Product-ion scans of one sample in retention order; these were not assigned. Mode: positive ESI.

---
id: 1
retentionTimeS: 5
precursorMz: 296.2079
mz_values: [59.0512, 121.0283, 143.1531, 149.0228, 205.0857, 279.1662]
intensity_values: [24, 32, 25, 1000, 134, 155]

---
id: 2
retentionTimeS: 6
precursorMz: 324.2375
mz_values: [59.0503, 115.0742, 149.0228, 205.0858, 279.1680, 289.1986, 296.2034, 307.1738]
intensity_values: [25, 44, 1000, 137, 198, 46, 26, 22]

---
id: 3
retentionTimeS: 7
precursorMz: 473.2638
mz_values: [59.0632, 175.1309, 203.1280, 231.1610, 279.1588, 310.2337, 324.2374, 327.0173, 327.0807, 327.1385, 327.1755, 327.2516, 393.2434, 410.2344, 410.2770, 410.3213, 410.3605, 473.2644]
intensity_values: [236, 58, 103, 49, 53, 181, 74, 45, 646, 64, 172, 135, 64, 192, 1000, 192, 56, 292]

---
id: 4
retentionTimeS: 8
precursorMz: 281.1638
mz_values: [84.0825, 121.0209, 121.0315, 122.0351, 127.0944, 149.0221, 150.0266, 151.0278, 205.0836, 206.0872, 207.0912, 281.1639]
intensity_values: [27, 23, 32, 51, 31, 558, 756, 1000, 24, 46, 125, 68]

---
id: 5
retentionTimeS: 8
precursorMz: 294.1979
mz_values: [87.0432, 115.0776, 121.0259, 133.0995, 149.0214, 150.0272, 151.0278, 161.0960, 203.1044, 206.0878, 207.0886, 207.1029, 221.1113, 221.1223, 277.1915, 281.1606, 281.1786, 281.2020]
intensity_values: [36, 79, 47, 30, 554, 875, 1000, 108, 117, 44, 189, 31, 32, 58, 54, 96, 57, 105]

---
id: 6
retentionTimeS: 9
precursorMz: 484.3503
mz_values: [101.0594, 131.0663, 175.1292, 203.1292, 233.1731, 366.2698, 425.3125, 442.3109, 442.3453, 453.2935, 453.3108, 467.3143, 470.2439, 470.2621, 470.3309, 470.3560, 470.3835, 484.3473]
intensity_values: [173, 116, 170, 82, 113, 372, 1000, 81, 717, 78, 196, 232, 143, 158, 613, 131, 131, 785]

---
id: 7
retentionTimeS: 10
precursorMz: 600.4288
mz_values: [133.0852, 159.0641, 177.1095, 217.1449, 366.2549, 415.2531, 425.3071, 425.3241, 442.3364, 442.3582, 467.3182, 467.3360, 470.2600, 470.3282, 484.2650, 484.3128, 484.3481, 583.4203]
intensity_values: [187, 85, 115, 117, 203, 242, 223, 290, 364, 222, 283, 146, 94, 555, 100, 243, 1000, 157]

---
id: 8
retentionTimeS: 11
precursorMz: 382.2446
mz_values: [59.0477, 87.0397, 101.0542, 115.0693, 173.1078, 173.1213, 175.1217, 203.1168, 217.1236, 231.1456, 289.1868, 296.9385, 314.9529, 337.2062, 347.2316, 365.1993, 365.2271, 382.2470]
intensity_values: [113, 117, 31, 113, 62, 30, 66, 83, 31, 117, 29, 31, 31, 30, 150, 60, 113, 1000]

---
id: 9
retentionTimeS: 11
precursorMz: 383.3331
mz_values: [145.1004, 157.1008, 175.1301, 231.1588, 232.1613, 247.2425, 301.1410, 337.2224, 347.2448, 365.2190, 365.2515, 365.3152, 383.3292]
intensity_values: [6, 14, 6, 7, 6, 8, 196, 6, 6, 12, 8, 13, 1000]

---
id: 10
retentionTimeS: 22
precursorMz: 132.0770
mz_values: [58.0758, 86.0988, 87.0554, 90.0560, 126.0213, 132.0760]
intensity_values: [14, 35, 16, 215, 367, 1000]

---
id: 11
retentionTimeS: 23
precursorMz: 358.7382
mz_values: [112.8958, 136.9399, 201.9365, 202.9348, 202.9676, 212.9679, 218.9419, 260.7614, 268.1013, 276.9019, 284.8065, 294.8729, 295.0156, 295.0951, 300.9471, 301.0955, 301.1413, 358.7328]
intensity_values: [1000, 390, 45, 95, 139, 43, 924, 515, 79, 152, 179, 295, 73, 40, 586, 51, 130, 55]

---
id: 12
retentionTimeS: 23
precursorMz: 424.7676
mz_values: [112.8959, 114.8931, 136.9402, 186.8296, 201.9353, 202.9365, 202.9667, 218.9425, 260.7594, 260.9299, 268.8269, 276.9041, 284.8057, 292.8724, 294.8735, 300.9470, 301.1461, 358.7363]
intensity_values: [579, 194, 152, 123, 86, 121, 125, 1000, 836, 82, 243, 353, 394, 156, 368, 692, 250, 185]

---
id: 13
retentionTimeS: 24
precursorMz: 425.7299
mz_values: [112.8971, 114.8939, 201.9293, 202.9368, 202.9663, 203.9306, 218.9442, 260.7596, 268.1092, 268.8309, 276.9008, 284.8027, 292.8783, 294.8763, 300.9456, 326.9622, 351.7956, 358.7425]
intensity_values: [218, 197, 640, 144, 178, 176, 935, 1000, 210, 599, 605, 475, 218, 442, 792, 152, 287, 211]

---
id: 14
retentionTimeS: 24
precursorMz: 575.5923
mz_values: [112.8941, 114.8903, 136.9391, 201.9317, 218.9423, 234.9174, 260.7569, 268.8296, 275.8653, 276.8998, 284.8014, 292.8762, 294.8712, 300.9464, 308.8510, 316.9193, 351.7980, 425.7192]
intensity_values: [236, 245, 489, 1000, 641, 349, 509, 545, 351, 380, 337, 630, 449, 652, 206, 241, 211, 228]

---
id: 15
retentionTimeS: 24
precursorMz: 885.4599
mz_values: [136.9397, 201.9320, 203.9303, 218.9414, 234.9175, 236.9156, 260.7596, 268.8327, 275.8673, 284.8022, 292.8752, 294.8736, 300.9464, 308.8484, 310.8481, 332.8932, 425.7307, 575.3732]
intensity_values: [448, 1000, 290, 495, 530, 245, 449, 416, 283, 328, 775, 423, 604, 562, 544, 456, 288, 257]

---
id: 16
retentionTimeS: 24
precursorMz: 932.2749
mz_values: [201.9345, 234.9178, 268.8322, 292.8754, 294.8737, 308.8519, 310.8476, 316.9185, 332.8936, 334.8940, 442.7383, 490.8236, 540.7147, 540.7308, 556.6913, 638.6936, 736.6611, 834.6481]
intensity_values: [323, 800, 279, 621, 551, 606, 289, 307, 709, 221, 246, 236, 400, 242, 371, 283, 651, 1000]

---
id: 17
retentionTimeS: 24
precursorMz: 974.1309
mz_values: [234.9160, 292.8775, 294.8748, 308.8513, 310.8483, 316.9173, 332.8950, 466.7867, 482.7570, 540.7146, 556.6829, 564.7492, 582.7394, 734.6789, 736.6763, 834.6464, 932.6298, 932.7918]
intensity_values: [268, 248, 133, 204, 193, 133, 314, 141, 151, 212, 157, 216, 146, 129, 276, 519, 1000, 198]

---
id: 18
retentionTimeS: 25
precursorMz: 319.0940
mz_values: [136.9399, 138.9380, 201.9338, 218.9438, 220.9064, 220.9411, 234.9173, 236.9157, 299.9106, 319.0962]
intensity_values: [478, 1000, 666, 211, 39, 386, 40, 207, 82, 851]

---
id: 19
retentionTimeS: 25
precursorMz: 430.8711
mz_values: [136.9401, 138.9378, 218.9428, 220.9415, 234.9173, 236.9154, 316.9203, 318.9200, 319.0950, 332.8955, 416.8986, 417.1895, 430.8719]
intensity_values: [644, 36, 50, 60, 1000, 61, 55, 167, 95, 799, 56, 27, 104]

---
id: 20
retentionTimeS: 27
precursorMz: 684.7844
mz_values: [136.9402, 234.9158, 292.8746, 308.8494, 316.9205, 332.8935, 334.8930, 414.8979, 430.8696, 488.8247, 512.8708, 514.8701, 528.8472, 586.8094, 610.8507, 612.8458, 626.8226, 684.7914]
intensity_values: [230, 963, 137, 148, 291, 1000, 129, 161, 183, 162, 237, 137, 424, 144, 257, 163, 219, 149]

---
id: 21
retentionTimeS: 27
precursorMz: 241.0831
mz_values: [98.9748, 120.9246, 136.9399, 140.0029, 151.0700, 158.0130, 177.0168, 195.0154, 195.0535, 198.9991, 218.9446, 219.1718, 241.0829]
intensity_values: [37, 75, 1000, 69, 24, 38, 28, 26, 26, 22, 297, 56, 192]

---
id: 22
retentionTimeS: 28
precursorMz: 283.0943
mz_values: [119.0503, 157.0468, 203.0907, 227.0952, 241.0804, 249.1896, 253.0912, 253.1190, 253.1404, 259.0965, 259.1561, 265.1563, 267.0994, 267.1483, 277.0830, 277.1408, 277.1841, 283.0954]
intensity_values: [39, 50, 30, 23, 33, 27, 27, 29, 53, 43, 23, 31, 223, 65, 1000, 46, 38, 248]

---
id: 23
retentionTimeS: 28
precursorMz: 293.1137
mz_values: [112.8960, 136.9388, 157.0500, 203.1009, 218.9403, 253.0752, 253.1259, 253.1417, 267.1006, 267.1445, 277.0838, 277.1274, 282.2040, 283.0938, 283.1304, 283.1780, 283.2051, 293.1145]
intensity_values: [330, 57, 42, 37, 36, 70, 43, 43, 216, 157, 1000, 72, 35, 413, 658, 46, 35, 280]

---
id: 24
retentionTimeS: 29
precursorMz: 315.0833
mz_values: [59.0632, 136.9397, 157.0473, 253.0833, 267.0972, 267.1184, 267.1567, 277.0834, 277.1116, 283.0952, 283.1271, 283.1677, 283.1885, 293.0569, 293.0772, 293.1143, 293.1631, 315.0842]
intensity_values: [173, 70, 40, 40, 99, 52, 37, 680, 58, 293, 332, 35, 50, 91, 36, 477, 210, 1000]

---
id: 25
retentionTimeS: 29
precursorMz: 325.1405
mz_values: [136.9407, 160.9024, 226.9920, 267.1039, 267.1455, 277.0830, 283.0967, 283.1360, 292.8781, 293.0572, 293.1108, 293.1388, 293.1720, 315.0836, 315.1570, 315.1812, 315.2365, 325.1406]
intensity_values: [38, 39, 70, 130, 56, 445, 201, 261, 64, 68, 221, 88, 89, 1000, 81, 99, 51, 745]

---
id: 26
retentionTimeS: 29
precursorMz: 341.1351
mz_values: [160.9029, 176.8747, 277.0834, 283.0968, 283.1278, 292.8659, 293.0726, 293.1112, 293.1493, 315.0840, 315.1191, 315.1512, 315.1747, 315.1912, 325.1053, 325.1425, 325.2483, 341.1353]
intensity_values: [71, 104, 340, 151, 176, 60, 71, 201, 68, 672, 215, 67, 71, 65, 476, 1000, 131, 812]

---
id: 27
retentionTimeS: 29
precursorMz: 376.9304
mz_values: [136.9394, 176.8767, 267.0962, 277.0856, 278.9491, 283.1040, 290.8850, 293.1506, 294.9235, 315.0828, 315.1197, 315.1674, 325.1040, 325.1410, 325.2492, 341.1359, 341.1643, 376.9345]
intensity_values: [285, 88, 97, 236, 98, 171, 93, 91, 158, 426, 101, 124, 178, 681, 107, 1000, 442, 392]

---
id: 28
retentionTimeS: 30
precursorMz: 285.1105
mz_values: [112.8963, 129.0629, 133.0628, 135.0794, 142.0817, 147.0629, 149.0220, 150.0258, 151.0280, 161.1107, 193.0829, 235.1449, 245.1114, 263.1621, 267.1985, 281.0753, 281.1272, 285.1069]
intensity_values: [23, 23, 55, 336, 31, 65, 145, 138, 214, 31, 22, 25, 166, 26, 43, 32, 1000, 324]

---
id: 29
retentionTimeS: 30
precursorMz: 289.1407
mz_values: [135.0785, 139.1105, 149.0228, 150.0247, 151.0274, 157.0989, 207.0873, 245.0797, 245.1145, 281.0418, 281.1377, 281.1677, 285.0310, 285.0806, 285.1138, 285.1535, 285.2089, 289.1381]
intensity_values: [103, 60, 52, 115, 129, 64, 61, 54, 126, 48, 1000, 140, 45, 131, 546, 122, 51, 795]

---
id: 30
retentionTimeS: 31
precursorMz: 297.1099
mz_values: [59.0619, 133.0648, 149.0224, 150.0270, 245.1155, 279.2329, 281.1044, 281.1206, 281.1408, 281.1580, 284.9659, 285.1121, 285.1468, 285.1973, 289.0780, 289.0955, 289.1383, 297.1123]
intensity_values: [86, 703, 433, 419, 228, 82, 137, 304, 328, 125, 87, 454, 210, 106, 183, 95, 1000, 589]

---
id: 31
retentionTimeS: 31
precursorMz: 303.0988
mz_values: [133.0659, 136.9380, 138.9372, 149.0232, 150.0260, 206.0867, 280.1621, 281.1135, 281.1402, 285.1165, 285.1707, 289.0825, 289.1036, 289.1387, 297.1065, 297.1372, 297.1643, 297.2249]
intensity_values: [235, 243, 204, 394, 256, 116, 157, 367, 391, 369, 132, 179, 128, 693, 377, 1000, 221, 187]

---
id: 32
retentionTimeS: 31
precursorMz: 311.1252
mz_values: [136.9424, 150.0251, 181.0845, 209.1188, 237.1109, 281.1213, 281.1485, 285.1012, 285.1201, 289.1387, 289.1958, 297.1048, 297.1402, 297.1648, 303.0667, 303.1104, 303.1494, 311.1251]
intensity_values: [86, 89, 99, 204, 160, 200, 147, 135, 119, 348, 83, 244, 506, 138, 104, 881, 255, 1000]

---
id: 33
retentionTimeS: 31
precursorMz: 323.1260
mz_values: [209.1152, 237.1116, 281.1436, 285.1041, 289.1396, 293.2238, 297.1093, 297.1368, 303.0735, 303.0984, 303.1240, 303.1526, 303.2152, 311.0920, 311.1277, 311.1617, 311.1873, 311.2715]
intensity_values: [224, 179, 125, 107, 288, 104, 186, 328, 91, 437, 364, 211, 84, 152, 1000, 497, 230, 85]

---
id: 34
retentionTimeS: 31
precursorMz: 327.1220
mz_values: [209.1190, 237.1104, 251.0011, 253.0864, 285.1061, 289.1448, 297.1065, 297.1420, 303.0977, 303.1336, 311.1259, 311.1629, 311.1816, 311.3058, 323.1286, 323.1584, 323.1749, 327.1206]
intensity_values: [122, 123, 126, 95, 96, 309, 83, 433, 448, 204, 832, 197, 153, 158, 812, 268, 206, 1000]

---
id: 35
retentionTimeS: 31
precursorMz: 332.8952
mz_values: [136.9388, 174.9918, 209.1192, 234.9178, 289.1465, 293.2159, 297.1115, 297.1479, 303.0972, 303.1120, 303.1313, 311.1278, 311.1642, 323.1296, 323.1631, 327.0763, 327.1223, 327.1534]
intensity_values: [1000, 55, 105, 589, 81, 62, 124, 121, 73, 99, 108, 455, 103, 531, 257, 135, 517, 474]

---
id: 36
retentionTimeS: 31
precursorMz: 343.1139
mz_values: [136.9393, 163.0744, 234.9164, 297.1389, 303.1006, 311.1275, 311.1711, 316.2121, 323.1322, 323.1632, 327.0728, 327.1187, 327.1554, 327.2570, 332.8933, 333.1105, 333.1585, 343.1165]
intensity_values: [515, 166, 1000, 198, 157, 485, 400, 160, 654, 439, 351, 740, 942, 219, 235, 630, 751, 985]

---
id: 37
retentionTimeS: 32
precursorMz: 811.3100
mz_values: [234.9189, 323.1258, 327.1226, 327.1512, 333.1394, 343.1158, 343.1493, 343.1843, 397.1611, 397.1979, 425.1336, 452.1595, 453.1662, 469.1111, 469.1613, 469.2200, 811.3101]
intensity_values: [31, 44, 52, 39, 23, 67, 45, 59, 41, 24, 1000, 32, 185, 20, 623, 40, 123]

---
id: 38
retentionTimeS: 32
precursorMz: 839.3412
mz_values: [425.1348, 453.1658, 469.1586, 839.3395]
intensity_values: [353, 1000, 27, 176]

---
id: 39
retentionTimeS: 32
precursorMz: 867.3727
mz_values: [425.1359, 451.7289, 453.1655, 454.0559, 454.2485, 454.3935, 454.7197, 454.8802, 455.0616, 839.3398, 867.3692]
intensity_values: [33, 45, 1000, 83, 35, 134, 248, 133, 83, 24, 361]

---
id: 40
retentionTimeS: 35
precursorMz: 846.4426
mz_values: [119.0851, 135.0800, 281.1375, 295.1169, 397.2002, 413.8940, 415.2096, 432.2363, 453.1671, 846.4407]
intensity_values: [138, 53, 150, 43, 46, 24, 1000, 577, 34, 400]

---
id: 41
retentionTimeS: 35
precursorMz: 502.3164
mz_values: [88.1134, 415.2113, 437.1943, 443.2042, 460.2686, 502.3151]
intensity_values: [579, 34, 557, 16, 99, 1000]

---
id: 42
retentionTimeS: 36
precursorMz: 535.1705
mz_values: [415.2100, 437.1907, 453.1667, 460.2664, 502.3152, 516.3309, 535.1669]
intensity_values: [20, 211, 1000, 31, 641, 302, 82]

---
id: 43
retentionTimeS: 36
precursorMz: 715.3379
mz_values: [437.1906, 453.1674, 460.2685, 502.3147, 516.3317, 535.1613]
intensity_values: [392, 1000, 22, 402, 176, 45]

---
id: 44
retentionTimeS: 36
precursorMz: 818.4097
mz_values: [119.0860, 135.0807, 267.1253, 281.1351, 387.1814, 404.2066, 415.2115, 432.2372, 437.1931, 453.1664, 455.1695, 502.3149, 516.3367, 535.1550, 535.1796, 715.3416, 818.4083]
intensity_values: [138, 38, 24, 54, 230, 170, 907, 591, 591, 1000, 25, 333, 156, 33, 33, 29, 206]

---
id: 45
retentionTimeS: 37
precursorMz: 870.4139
mz_values: [437.1929, 453.1668, 454.1705, 455.1679, 456.1699, 851.3973]
intensity_values: [129, 221, 435, 1000, 811, 54]

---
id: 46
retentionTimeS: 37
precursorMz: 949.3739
mz_values: [453.1667, 454.1710, 455.1691, 456.1711, 535.1663, 867.3658, 870.3751, 889.3521, 949.3723]
intensity_values: [626, 431, 1000, 815, 172, 21, 264, 39, 105]

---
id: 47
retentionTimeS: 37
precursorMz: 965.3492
mz_values: [453.1663, 454.1703, 455.1674, 456.1708, 535.1679, 551.1414, 867.3774, 870.3783, 889.3511, 905.3254, 949.3795, 965.3517]
intensity_values: [1000, 67, 152, 128, 111, 135, 82, 70, 35, 38, 115, 127]

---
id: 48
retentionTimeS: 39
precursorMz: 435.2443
mz_values: [119.0861, 120.0895, 121.0927, 135.0809, 136.0842, 137.0870, 165.0303, 183.0419, 229.0034, 282.1420, 283.1447, 284.1485, 417.2188, 418.2221, 435.2460]
intensity_values: [342, 318, 100, 162, 145, 64, 25, 29, 61, 45, 75, 45, 653, 1000, 176]

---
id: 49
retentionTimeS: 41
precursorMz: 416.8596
mz_values: [117.0695, 119.0854, 120.0887, 121.0919, 133.0638, 135.0794, 136.0831, 137.0857, 282.1415, 283.1438]
intensity_values: [21, 1000, 685, 160, 29, 124, 79, 27, 30, 34]

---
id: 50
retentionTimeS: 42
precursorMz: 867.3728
mz_values: [451.7298, 453.1661, 454.0580, 454.2521, 454.3947, 454.7213, 454.8819, 455.0626, 867.3703]
intensity_values: [67, 1000, 216, 74, 288, 271, 227, 117, 283]

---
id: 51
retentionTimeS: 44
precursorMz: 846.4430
mz_values: [119.0854, 135.0803, 281.1382, 295.1176, 397.2013, 413.8954, 415.2109, 432.2374, 846.4429]
intensity_values: [130, 48, 143, 36, 39, 22, 1000, 488, 335]

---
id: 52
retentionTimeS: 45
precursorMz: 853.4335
mz_values: [281.1382, 415.2124, 432.2400, 437.1929, 438.1967, 439.1997]
intensity_values: [29, 248, 26, 679, 1000, 685]

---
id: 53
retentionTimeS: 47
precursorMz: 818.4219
mz_values: [119.0857, 281.1389, 331.1301, 387.1934, 404.2193, 415.2113, 432.2383, 453.1682, 491.1237, 551.1409, 551.2625, 801.3975, 818.4280]
intensity_values: [54, 30, 101, 1000, 314, 510, 193, 333, 81, 66, 38, 34, 289]

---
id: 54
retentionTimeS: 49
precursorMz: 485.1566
mz_values: [71.0617, 165.0312, 353.1886, 391.1428, 447.2052, 453.1668, 464.2411, 485.1623]
intensity_values: [29, 36, 69, 43, 412, 1000, 23, 270]

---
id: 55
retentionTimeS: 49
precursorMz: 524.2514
mz_values: [331.1327, 377.0909, 387.1916, 395.1022, 433.1546, 447.2076, 451.1651, 453.1686, 485.1641, 493.2099, 507.2323, 510.2368, 524.2572]
intensity_values: [144, 60, 100, 203, 89, 98, 1000, 283, 144, 246, 44, 53, 146]

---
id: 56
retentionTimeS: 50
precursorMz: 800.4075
mz_values: [119.0852, 313.1217, 331.1293, 369.1807, 377.0919, 386.2087, 387.1900, 395.1013, 415.2099, 432.2375, 433.1511, 447.2065, 451.1647, 453.1685, 485.1631, 493.2114, 524.2583, 800.4031]
intensity_values: [66, 44, 171, 230, 66, 119, 82, 254, 355, 94, 98, 54, 1000, 153, 80, 158, 124, 61]

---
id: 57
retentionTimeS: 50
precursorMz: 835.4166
mz_values: [313.1190, 331.1275, 369.1826, 386.2084, 387.1884, 395.1018, 415.2089, 421.2182, 432.2371, 433.1525, 437.1916, 451.1634, 453.1685, 485.1600, 493.2126, 524.2576, 800.4095, 835.4073]
intensity_values: [101, 111, 463, 190, 64, 161, 653, 1000, 138, 70, 566, 785, 170, 65, 106, 117, 103, 769]

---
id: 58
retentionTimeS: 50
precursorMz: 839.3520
mz_values: [369.1844, 386.2084, 395.1040, 415.2131, 421.2184, 424.1612, 425.1488, 432.2375, 437.1921, 439.2283, 451.1650, 453.1659, 454.1726, 455.1636, 493.2196, 800.4215, 835.4088, 839.3550]
intensity_values: [125, 55, 41, 189, 813, 45, 463, 45, 500, 33, 233, 1000, 41, 89, 33, 38, 481, 264]

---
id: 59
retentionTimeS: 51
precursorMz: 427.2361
mz_values: [59.0626, 119.0854, 133.0791, 153.1260, 191.1750, 209.1882, 226.1777, 227.1993, 244.2279, 263.1266, 351.0909, 361.1629, 407.1417, 407.1796, 407.2618, 410.2957, 410.3207, 427.2372]
intensity_values: [719, 40, 30, 51, 57, 117, 36, 29, 45, 50, 55, 28, 1000, 743, 53, 57, 61, 872]

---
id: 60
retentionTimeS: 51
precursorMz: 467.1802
mz_values: [71.0636, 156.1366, 394.0935, 407.1444, 407.1848, 410.3275, 427.2336, 456.1701, 456.2535, 456.2818, 467.1839]
intensity_values: [22, 25, 28, 248, 170, 21, 260, 1000, 96, 257, 714]

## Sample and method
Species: Mus musculus
This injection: time: 1 year old; genotype: ABCA1/ABCG1 double knockout, RPE specific (Tyrosinase Cre); method: QTOF positive mode; material: retinal tissue; sex: male
Study: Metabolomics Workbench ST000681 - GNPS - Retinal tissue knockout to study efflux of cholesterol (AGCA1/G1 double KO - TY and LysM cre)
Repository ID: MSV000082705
